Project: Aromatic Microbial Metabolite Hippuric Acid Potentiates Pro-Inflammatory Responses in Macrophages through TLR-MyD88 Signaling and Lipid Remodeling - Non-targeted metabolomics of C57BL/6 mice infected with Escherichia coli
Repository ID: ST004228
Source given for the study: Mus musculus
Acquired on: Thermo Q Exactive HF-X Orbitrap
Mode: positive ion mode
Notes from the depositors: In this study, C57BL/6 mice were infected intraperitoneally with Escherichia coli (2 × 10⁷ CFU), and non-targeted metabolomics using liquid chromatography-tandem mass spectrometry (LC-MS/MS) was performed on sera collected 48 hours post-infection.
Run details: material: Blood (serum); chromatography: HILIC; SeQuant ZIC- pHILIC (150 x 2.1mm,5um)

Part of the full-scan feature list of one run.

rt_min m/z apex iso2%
4.57 300.145 1.2e5 -
4.58 239.107 3.2e6 5
4.58 86.060 2.0e6 -
4.58 258.082 1.2e6 -
4.58 71.049 8.2e5 -
4.58 298.167 5.5e5 -
4.58 384.204 3.5e5 -
4.58 402.141 2.0e5 -
4.58 212.105 2.0e5 -
4.58 102.063 1.7e5 -
4.58 124.087 1.6e5 -
4.58 356.155 1.3e5 -
4.58 182.191 1.2e5 -
4.58 336.059 1.1e5 -
4.60 173.081 1.6e6 -
4.60 83.061 1.2e6 -
4.60 302.197 1.4e5 -
4.60 211.134 1.3e5 -
4.60 295.227 1.2e5 -
4.64 261.088 2.0e5 -
4.64 191.128 1.6e5 -
4.64 218.083 1.5e5 -
4.64 106.075 1.5e5 -
4.64 268.156 1.1e5 -
4.66 124.076 1.3e5 -
4.66 187.097 1.0e5 -
4.68 158.118 2.2e5 -
4.68 332.150 1.1e5 -
4.70 127.076 3.7e5 -
4.70 207.160 1.3e5 -
4.70 74.068 1.1e5 -
4.70 314.180 1.1e5 -
4.72 113.035 1.0e5 -
4.74 83.061 1.4e6 -
4.74 251.001 1.1e5 -
4.74 204.160 1.1e5 -
4.75 124.087 1.8e5 -
4.75 98.097 1.2e5 -
4.77 136.064 2.4e5 -
4.77 130.050 1.7e5 -
